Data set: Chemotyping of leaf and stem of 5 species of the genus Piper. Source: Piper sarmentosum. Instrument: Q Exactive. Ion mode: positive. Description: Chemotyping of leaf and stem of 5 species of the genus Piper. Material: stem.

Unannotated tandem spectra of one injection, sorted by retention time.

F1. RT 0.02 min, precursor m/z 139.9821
strong (>30%): 139.982 116.967
medium (5-30%): 98.956 80.946

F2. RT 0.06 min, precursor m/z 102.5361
strong (>30%): 88.024 79.019 56.966
medium (5-30%): 74.097 70.013 58.066
weak (<5%): 85.029 84.960 72.082 61.040

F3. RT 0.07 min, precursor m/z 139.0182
strong (>30%): 115.970 56.966
medium (5-30%): 121.040 113.964 111.092 98.097 97.992 97.077 79.950
weak (<5%): 131.975 116.002 97.960 84.960 72.938 56.943

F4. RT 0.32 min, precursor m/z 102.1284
strong (>30%): 102.128 79.019 56.966
medium (5-30%): 88.024 74.097 70.013
weak (<5%): 97.029 72.082 61.040 58.066

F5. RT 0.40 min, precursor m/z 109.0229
strong (>30%): 86.007
medium (5-30%): 95.012 89.003 88.005 79.019 77.002 74.998
weak (<5%): 98.014 98.008 97.010 88.024 56.966

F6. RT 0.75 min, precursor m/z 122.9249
strong (>30%): 100.025 82.015 79.019
medium (5-30%): 122.925 118.035 105.004 88.024 86.993 70.013 56.966
weak (<5%): 94.930

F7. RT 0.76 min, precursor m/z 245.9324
strong (>30%): 79.990
medium (5-30%): 222.979 222.944 199.927 100.076 90.977
weak (<5%): 240.953 222.164 199.988 198.926 181.990 128.019 86.037 58.066

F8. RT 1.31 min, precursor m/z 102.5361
strong (>30%): 88.024 79.019 56.966
medium (5-30%): 74.097 71.030 70.013 58.066
weak (<5%): 85.029 80.035 72.082 61.040

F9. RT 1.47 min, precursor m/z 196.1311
strong (>30%): 196.131
medium (5-30%): 172.978 151.059 150.055 131.975 113.964
weak (<5%): 190.989 190.951 172.941 149.962 144.983 137.057 131.952 126.972 125.965 125.108 83.930 82.063

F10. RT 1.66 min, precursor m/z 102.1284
strong (>30%): 102.128 79.019 56.966
medium (5-30%): 88.024 74.097 70.013
weak (<5%): 85.029 72.082 61.040 58.066

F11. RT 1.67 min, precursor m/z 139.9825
strong (>30%): 139.982 116.967
medium (5-30%): 98.985 98.956 80.946
weak (<5%): 125.024

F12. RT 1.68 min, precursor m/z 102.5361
strong (>30%): 88.024 79.019 56.966
medium (5-30%): 74.097 71.030 70.013 61.040 58.066
weak (<5%): 85.029 84.960 72.082 68.012

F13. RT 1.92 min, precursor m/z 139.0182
strong (>30%): 115.970 56.966
medium (5-30%): 122.069 121.040 113.964 111.092 97.992
weak (<5%): 131.974 116.972 116.002 98.097 97.077 84.960 79.949 72.938

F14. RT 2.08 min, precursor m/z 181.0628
strong (>30%): 151.059
medium (5-30%): 153.074 150.055 123.064
weak (<5%): 152.071 122.061 111.969

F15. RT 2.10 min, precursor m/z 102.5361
strong (>30%): 88.024 79.019 56.966
medium (5-30%): 74.097 70.013 58.066
weak (<5%): 85.029 84.960 72.081 71.030 61.040

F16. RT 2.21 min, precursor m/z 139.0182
strong (>30%): 115.970 56.966
medium (5-30%): 121.040 113.964 97.992 97.077 79.949
weak (<5%): 131.975 122.069 116.002 111.092 98.097 84.960

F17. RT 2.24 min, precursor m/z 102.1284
strong (>30%): 102.128 79.019 56.966
medium (5-30%): 88.024 74.097 70.013
weak (<5%): 97.029 85.029 72.082 61.040 58.066

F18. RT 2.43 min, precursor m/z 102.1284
strong (>30%): 102.128 79.019 56.966
medium (5-30%): 88.024 74.097 70.013
weak (<5%): 85.029 72.081 61.040 58.066

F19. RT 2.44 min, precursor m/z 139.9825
strong (>30%): 139.982 116.967
medium (5-30%): 98.956 80.946
weak (<5%): 98.985

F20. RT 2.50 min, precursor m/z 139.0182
strong (>30%): 115.970 56.966
medium (5-30%): 121.040 116.002 113.964 97.992
weak (<5%): 131.974 122.068 116.972 114.971 111.092 98.097 97.960 97.077 84.960 79.950 72.938

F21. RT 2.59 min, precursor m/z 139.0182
strong (>30%): 115.970 56.966
medium (5-30%): 121.040 113.964 98.097 97.992
weak (<5%): 131.975 122.069 116.972 116.002 111.092 97.960 97.077 84.960 79.949 72.938

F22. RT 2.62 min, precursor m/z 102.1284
strong (>30%): 102.128 88.024 79.019 56.966
medium (5-30%): 74.097 70.013
weak (<5%): 97.029 85.029 72.082 61.041 58.066

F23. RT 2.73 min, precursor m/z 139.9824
strong (>30%): 139.982 116.967
medium (5-30%): 98.956 80.946
weak (<5%): 98.985

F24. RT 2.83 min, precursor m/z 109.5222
strong (>30%): 87.005
medium (5-30%): 96.010 77.999
weak (<5%): 86.007

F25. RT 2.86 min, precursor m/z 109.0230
strong (>30%): 86.007
medium (5-30%): 95.012 88.005 79.019 77.002 74.998
weak (<5%): 98.014 98.008 97.010 89.003 88.024 71.941 56.966

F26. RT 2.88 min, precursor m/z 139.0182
strong (>30%): 115.970 56.966
medium (5-30%): 121.040 113.964 97.992 79.950
weak (<5%): 131.975 122.068 116.972 116.002 111.092 98.097 97.960 97.077 84.960 72.938

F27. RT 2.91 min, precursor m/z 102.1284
strong (>30%): 102.128 88.024 79.019 56.966
medium (5-30%): 74.097 70.013
weak (<5%): 85.029 72.081 61.040 58.066

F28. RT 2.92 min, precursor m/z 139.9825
strong (>30%): 139.982 116.967
medium (5-30%): 98.956 80.946
weak (<5%): 98.985

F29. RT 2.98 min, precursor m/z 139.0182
strong (>30%): 115.970 56.966
medium (5-30%): 121.040 113.964 111.092 97.992 79.950
weak (<5%): 131.975 116.972 116.002 98.097 97.960 97.076 84.960 72.938

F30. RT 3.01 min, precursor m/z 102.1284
strong (>30%): 102.128 88.024 79.019 56.966
medium (5-30%): 74.097 70.013
weak (<5%): 72.082 61.040 58.066
